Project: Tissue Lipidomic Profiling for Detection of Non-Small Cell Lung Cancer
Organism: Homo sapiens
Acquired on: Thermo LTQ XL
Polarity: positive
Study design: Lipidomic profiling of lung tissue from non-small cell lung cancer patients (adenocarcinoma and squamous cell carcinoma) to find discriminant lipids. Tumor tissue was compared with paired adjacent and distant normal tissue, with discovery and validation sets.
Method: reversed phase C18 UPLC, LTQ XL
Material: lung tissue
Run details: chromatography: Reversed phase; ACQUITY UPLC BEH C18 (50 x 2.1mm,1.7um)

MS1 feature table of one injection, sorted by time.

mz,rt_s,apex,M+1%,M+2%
784.6531,508,8.2e4,-,-
751.5364,508,8.1e4,-,-
1490.0890,508,8.1e4,32,-
766.6603,508,7.2e4,-,-
766.4987,508,6.5e4,50,-
1471.0357,508,5.9e4,65,-
767.6388,508,5.8e4,-,-
1478.1162,508,4.7e4,-,-
766.3810,508,2.9e4,97,-
785.5242,508,2.8e4,-,-
1480.1208,508,2.3e4,-,-
864.6381,508,2.3e4,-,-
766.5366,509,2.0e5,-,-
785.6218,509,1.0e5,28,-
887.5677,509,3.9e4,-,-
767.6762,509,3.2e4,-,-
784.4388,509,2.6e4,-,-
784.5056,510,5.8e4,51,-
784.6432,510,5.0e4,-,-
784.6759,510,4.4e4,60,-
784.6899,510,4.2e4,-,-
784.4929,510,4.0e4,-,-
785.5395,510,3.9e4,-,-
784.6248,511,1.4e5,49,20
1468.0745,511,1.0e5,135,-
197.2054,511,9.1e4,-,-
1496.0468,511,8.6e4,-,-
784.5188,511,5.8e4,51,-
1440.0986,511,4.9e4,75,48
784.4768,511,4.0e4,-,-
720.6125,511,3.0e4,-,-
551.5019,511,2.3e4,-,-
784.6180,512,1.9e5,35,-
1497.0522,512,1.5e5,69,45
795.5960,512,1.4e5,-,-
784.7245,512,3.3e4,-,-
793.6222,512,2.7e4,-,-
1473.0458,512,2.5e4,-,-
784.5525,513,1.9e5,52,-
785.5533,513,8.3e4,-,-
785.6175,513,6.9e4,-,-
1479.1187,513,5.6e4,-,-
429.5086,513,3.7e4,-,-
748.4976,513,3.2e4,62,-
1443.0650,513,2.9e4,86,-
777.5519,513,2.5e4,-,-
784.6354,514,9.2e4,50,-
784.5302,514,8.1e4,-,-
1482.0894,514,5.9e4,101,-
1494.0934,514,5.3e4,-,-
740.5240,514,3.9e4,-,-
731.6061,514,3.6e4,45,-
784.7018,514,3.2e4,-,-
784.4594,514,3.1e4,-,-
785.6597,514,2.8e4,-,-
197.2081,514,8.8e4,-,-
723.5168,514,3.0e4,-,-
174.1276,514,2.2e4,-,-
1496.0952,515,7.4e4,-,-
720.5906,515,6.8e4,-,-
575.4851,515,4.0e4,-,-
792.6568,515,2.2e4,-,-
1466.1170,516,8.1e4,56,-
1464.0434,516,5.9e4,-,-
762.6257,516,3.7e4,-,-
1439.0310,516,2.9e4,-,-
746.5378,516,2.8e4,-,-
811.5710,516,2.7e4,-,-
785.6633,516,2.2e4,-,-
577.5176,517,5.2e4,-,-
1436.0678,517,4.7e4,114,54
716.4964,517,2.7e4,-,-
1495.0939,518,9.8e4,-,-
1490.0569,518,8.0e4,-,-
810.6371,518,3.6e4,58,-
746.6034,518,3.0e4,-,-
1465.0471,519,2.0e5,83,34
796.6185,519,4.2e4,-,-
1474.0888,519,4.1e4,94,-
1440.0333,519,2.2e4,-,-
1462.0839,520,9.4e4,88,50
780.5900,521,6.5e4,44,-
784.5540,521,5.3e4,-,-
810.6466,521,3.8e4,-,-
600.5186,521,3.7e4,-,-
575.4654,521,3.5e4,-,-
717.6150,521,3.2e4,-,-
729.5908,521,2.4e4,-,-
797.6274,521,2.4e4,-,-
1461.0701,522,3.9e4,-,-
577.4996,522,3.5e4,-,-
578.4891,522,3.3e4,-,-
1488.1000,523,1.1e5,80,-
778.5380,523,3.3e4,-,-
1478.0408,523,2.3e4,-,-
860.6146,524,8.5e4,59,-
749.6159,524,7.0e4,54,-
775.6303,524,5.2e4,-,-
744.6074,526,6.1e4,-,-
844.6191,526,3.4e4,-,-
1459.0119,526,3.3e4,84,-
1409.0134,527,5.4e4,92,48
1421.0158,527,4.2e4,-,-
769.5435,527,3.6e4,-,-
578.4714,527,2.7e4,-,-
1406.9917,527,2.5e4,-,-
683.4894,527,1.7e5,-,-
1447.0319,527,8.4e4,-,-
199.0690,527,7.1e4,-,-
1404.9862,527,6.2e4,-,-
601.4835,527,5.8e4,59,56
886.5794,527,5.7e4,80,-
551.3113,527,4.0e4,-,-
769.6629,527,3.6e4,-,-
149.2168,528,1.6e5,-,-
1370.9579,528,1.3e5,89,52
197.2079,528,1.3e5,-,-
800.5569,528,1.3e5,55,-
768.5169,528,7.2e4,72,-
601.5028,528,7.1e4,43,53
1325.8979,528,7.0e4,-,-
1429.0223,528,2.8e4,-,-
603.5334,528,2.8e4,-,-
496.2422,528,2.7e4,-,-
1000.7862,528,2.6e4,-,-
743.6037,529,1.4e5,-,-
149.3283,529,1.4e5,-,-
838.6212,529,1.1e5,28,-
798.6149,529,7.5e4,-,-
199.0661,529,7.3e4,-,-
768.5359,529,7.2e4,-,-
577.4911,529,5.5e4,-,-
1422.0185,529,3.8e4,-,-
795.5294,529,3.6e4,-,-
608.3814,529,3.6e4,-,-
241.5960,529,3.1e4,-,-
768.4553,529,3.0e4,-,-
197.1256,529,2.7e4,-,-
149.2169,530,1.7e5,-,-
769.5682,530,1.5e5,-,-
1448.0345,530,8.0e4,-,-
742.5170,530,7.2e4,58,-
429.5015,530,5.5e4,-,-
966.3730,530,4.8e4,-,-
768.4868,530,4.6e4,-,-
768.7014,530,4.2e4,-,-
315.5538,530,2.9e4,-,-
795.6464,531,1.3e5,21,-
794.5370,531,1.2e5,50,-
197.2057,531,1.2e5,-,-
807.6354,531,1.2e5,51,-
680.4479,531,9.5e4,40,-
1485.1089,531,9.3e4,-,-
794.5120,531,7.6e4,-,-
680.5389,531,4.9e4,-,-
795.6811,531,3.9e4,-,-
170.1222,531,3.2e4,-,-
197.2860,531,2.2e4,-,-
199.0713,532,6.9e4,-,-
795.5603,532,6.0e4,-,-
710.5184,532,5.0e4,-,-
495.2371,532,4.9e4,-,-
495.2271,532,4.8e4,-,-
681.5044,532,4.7e4,-,-
1487.1707,532,3.3e4,-,-
1229.9289,532,3.1e4,-,-
192.4008,532,3.0e4,-,-
392.2871,532,2.9e4,-,-
496.2242,532,2.4e4,-,-
607.3772,533,8.6e4,-,-
198.6539,533,6.2e4,-,-
192.1500,533,5.9e4,-,-
1326.8972,533,5.9e4,47,-
912.5952,533,4.5e4,-,-
552.3124,533,4.3e4,-,-
752.5617,533,3.2e4,-,-
495.2201,533,2.9e4,-,-
665.4603,534,1.7e5,-,-
744.5967,534,9.8e4,-,-
769.6332,534,8.6e4,-,-
1408.0279,534,3.5e4,-,-
768.7087,534,3.4e4,-,-
1489.1356,534,2.4e4,-,-
768.6172,534,2.2e5,-,-
794.5552,534,1.2e5,-,-
742.6034,534,9.2e4,-,-
118.0858,534,9.0e4,-,-
720.5809,534,8.5e4,-,-
795.6661,534,4.3e4,-,-
198.9047,534,3.3e4,-,-
1381.0232,534,3.0e4,-,-
496.2319,534,2.6e4,-,-
1405.0218,535,2.1e5,117,-
794.7108,535,5.3e4,-,-
795.6913,535,3.1e4,-,-
618.4803,535,2.9e4,-,-
794.7477,535,2.5e4,-,-
827.6621,536,1.3e5,37,-
745.5808,536,1.3e5,-,-
794.6780,536,9.1e4,-,-
